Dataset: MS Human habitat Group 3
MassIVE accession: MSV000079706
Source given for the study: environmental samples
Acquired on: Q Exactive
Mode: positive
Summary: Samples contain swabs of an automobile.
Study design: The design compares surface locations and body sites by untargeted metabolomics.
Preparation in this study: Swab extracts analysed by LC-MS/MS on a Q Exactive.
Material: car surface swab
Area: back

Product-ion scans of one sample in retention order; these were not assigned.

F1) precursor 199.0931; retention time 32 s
Dominant (> 30 %): 199.097; 182.084; 154.086; 95.050; 137.060; 93.070; 109.065; 140.071; 99.045; 111.044; 128.951; 100.076; 85.029; 81.070; 97.065; 153.056; 155.072; 139.077; 112.076; 83.050; 130.050; 86.061; 121.101; 125.061; 87.045; 135.081; 139.041; 146.963; 113.964
Intermediate (5–30 %): 191.023; 110.060; 123.044; 131.976; 141.056; 173.012; 183.078

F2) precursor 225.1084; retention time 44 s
Dominant (> 30 %): 167.070; 87.045; 93.070; 97.065; 81.070; 103.040; 137.060; 109.065; 181.052; 89.060; 95.050; 99.044; 163.099; 203.001; 91.055; 121.066; 95.087; 83.051; 98.098; 123.082; 107.087; 209.104; 184.992; 119.087; 208.101; 165.057; 151.077; 113.965; 165.093; 179.072; 137.098; 209.082
Intermediate (5–30 %): 166.088; 163.078; 149.062; 79.056

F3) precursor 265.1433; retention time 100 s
Dominant (> 30 %): 99.045; 135.081; 89.060; 175.075; 187.112; 109.065; 102.092; 147.080; 203.110; 121.065; 119.086; 175.114; 161.098; 95.051; 247.134; 88.040; 193.086; 103.039; 131.086; 173.098; 139.039; 123.081; 159.080; 159.117; 81.070; 165.091; 105.071; 93.070; 123.117; 111.044; 95.086; 107.086; 87.045; 201.130; 97.066; 83.050

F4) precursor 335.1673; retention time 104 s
Dominant (> 30 %): 303.141; 335.167
Intermediate (5–30 %): 304.145

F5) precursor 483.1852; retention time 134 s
Dominant (> 30 %): 87.045; 114.092; 210.149; 184.073; 89.060; 137.060
Intermediate (5–30 %): 133.086

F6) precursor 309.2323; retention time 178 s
Dominant (> 30 %): 117.091; 107.086; 99.081; 99.045; 125.096; 81.070; 109.065; 105.034; 123.081; 137.132; 85.065; 93.070; 121.103; 95.086; 171.117; 119.086; 105.070; 133.101; 127.112; 147.117; 149.096; 97.065; 127.075; 135.080; 109.102; 163.112; 153.091; 145.101; 283.026; 173.132; 189.127; 143.107; 135.117; 95.051; 165.130; 123.117

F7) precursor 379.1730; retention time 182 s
Dominant (> 30 %): 379.172
Minor (≤ 5 %): 89.061; 99.046; 363.208; 81.070; 133.086; 107.086; 125.096; 116.071; 101.061; 97.065; 123.117; 142.087; 109.065; 93.070; 123.082; 173.083; 210.152; 111.044; 95.087; 83.087; 135.080; 87.045; 100.114; 95.049; 99.081; 121.065; 137.133; 127.076; 209.117; 217.110; 153.093; 85.066; 121.103; 135.118; 125.061

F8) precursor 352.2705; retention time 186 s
Dominant (> 30 %): 125.096; 169.122; 89.060; 99.045; 81.070; 133.086; 319.212; 157.122; 307.212; 95.086; 99.081; 123.081; 107.086; 101.061; 137.132; 152.143; 159.079; 100.076; 83.086; 109.065; 93.070; 121.102; 117.093; 97.065; 123.119; 85.066; 115.076; 87.045; 335.191; 352.273; 95.050; 135.080; 317.179; 153.093; 119.086; 97.102

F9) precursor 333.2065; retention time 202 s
Dominant (> 30 %): 83.086; 167.070; 137.060; 81.071; 107.086; 125.096; 128.107; 95.086; 315.201; 113.060; 287.205; 85.065; 123.117; 97.065; 269.195; 152.145; 111.081; 109.102; 93.070; 121.101; 99.045; 317.216; 115.076; 109.065; 149.096; 135.080; 95.050; 297.184; 114.092; 133.103; 101.060; 123.081; 119.086; 163.114; 111.044; 159.119

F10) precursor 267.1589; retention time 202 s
Dominant (> 30 %): 267.162; 137.133; 99.045; 95.086; 81.071; 107.086; 249.152; 121.101; 85.065; 93.070; 123.081; 231.138; 121.065; 109.102; 105.070; 149.096; 111.081; 109.065; 135.081; 145.101; 95.050; 119.086; 209.120; 189.130; 173.096; 191.107; 97.065; 163.112; 147.119; 167.109; 133.103; 83.087; 137.097; 207.138; 205.125; 203.143

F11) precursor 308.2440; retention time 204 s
Dominant (> 30 %): 99.045; 123.081; 291.200; 95.086; 81.070; 107.086; 121.101; 109.065; 265.191; 125.096; 205.122; 97.065; 127.112; 135.117; 133.103; 109.102; 286.133; 290.211; 93.070; 119.086; 163.114; 145.101; 135.080; 123.117; 273.188; 115.077; 149.096; 95.050; 85.065; 127.076; 245.117; 291.164; 153.091; 105.070; 151.112; 117.091

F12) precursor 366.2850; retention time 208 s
Dominant (> 30 %): 99.044; 83.086; 81.070; 349.204; 121.101; 95.086; 107.086; 331.190; 157.122; 89.060; 285.184; 93.070; 183.138; 97.065; 99.081; 303.199; 109.065; 109.101; 101.060; 123.081; 123.117; 278.150; 152.143; 115.075; 167.106; 87.045; 165.091; 139.112; 133.101; 125.096; 85.065; 135.080; 225.161; 119.086; 117.091; 293.175
